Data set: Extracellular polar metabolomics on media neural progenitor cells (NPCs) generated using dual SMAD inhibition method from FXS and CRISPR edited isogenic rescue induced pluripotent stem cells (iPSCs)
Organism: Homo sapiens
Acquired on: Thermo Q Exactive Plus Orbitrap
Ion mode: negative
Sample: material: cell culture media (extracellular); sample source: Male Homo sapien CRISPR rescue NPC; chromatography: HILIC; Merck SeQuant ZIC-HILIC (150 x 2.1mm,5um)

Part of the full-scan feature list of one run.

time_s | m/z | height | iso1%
772 | 94.979 | 2.1e7 | -
775 | 107.035 | 4.7e6 | -
775 | 145.051 | 1.7e6 | 8
775 | 122.035 | 1.1e6 | -
775 | 91.029 | 9.8e5 | -
775 | 148.051 | 9.6e5 | -
775 | 134.035 | 8.7e5 | -
780 | 134.046 | 1.0e7 | -
781 | 173.103 | 2.0e7 | 7
781 | 131.081 | 5.9e6 | 6
784 | 76.969 | 4.9e6 | -
784 | 369.198 | 9.8e5 | -
785 | 192.087 | 1.2e6 | 9
790 | 94.979 | 2.2e7 | -
790 | 76.969 | 5.0e6 | -
795 | 172.957 | 1.8e7 | -
795 | 154.946 | 7.0e6 | -
795 | 173.957 | 1.9e6 | -
795 | 174.954 | 1.3e6 | -
801 | 94.979 | 2.1e7 | -
803 | 76.969 | 5.0e6 | -
804 | 154.946 | 6.4e6 | -
808 | 94.979 | 2.1e7 | -
808 | 292.892 | 1.3e6 | -
817 | 154.946 | 5.9e6 | -
829 | 94.979 | 2.0e7 | -
829 | 154.946 | 5.7e6 | -
834 | 310.902 | 9.1e5 | -
839 | 76.969 | 4.5e6 | -
840 | 94.979 | 2.0e7 | -
843 | 76.969 | 4.5e6 | -
853 | 94.979 | 1.9e7 | -
856 | 154.946 | 5.1e6 | -
858 | 161.045 | 5.7e6 | -
858 | 76.969 | 4.4e6 | -
860 | 154.946 | 5.2e6 | -
862 | 94.979 | 1.9e7 | -
866 | 154.946 | 4.9e6 | -
872 | 154.946 | 4.8e6 | -
872 | 94.992 | 1.0e6 | -
875 | 76.969 | 4.2e6 | -
879 | 154.946 | 4.4e6 | -
884 | 94.979 | 1.8e7 | -
888 | 94.979 | 1.8e7 | -
898 | 94.992 | 1.3e6 | -
901 | 154.946 | 3.9e6 | -
902 | 94.979 | 1.8e7 | -
902 | 172.957 | 1.1e7 | -
911 | 94.992 | 1.6e6 | -
918 | 94.979 | 1.7e7 | -
918 | 154.946 | 3.6e6 | -
926 | 94.992 | 1.7e6 | -
943 | 94.979 | 1.7e7 | -
943 | 154.946 | 2.6e6 | -
947 | 94.992 | 2.1e6 | -
952 | 484.880 | 2.6e6 | -
955 | 341.109 | 1.3e6 | 14
959 | 94.979 | 1.7e7 | -
969 | 94.979 | 1.6e7 | -
976 | 94.992 | 2.7e6 | -
978 | 94.979 | 1.5e7 | -
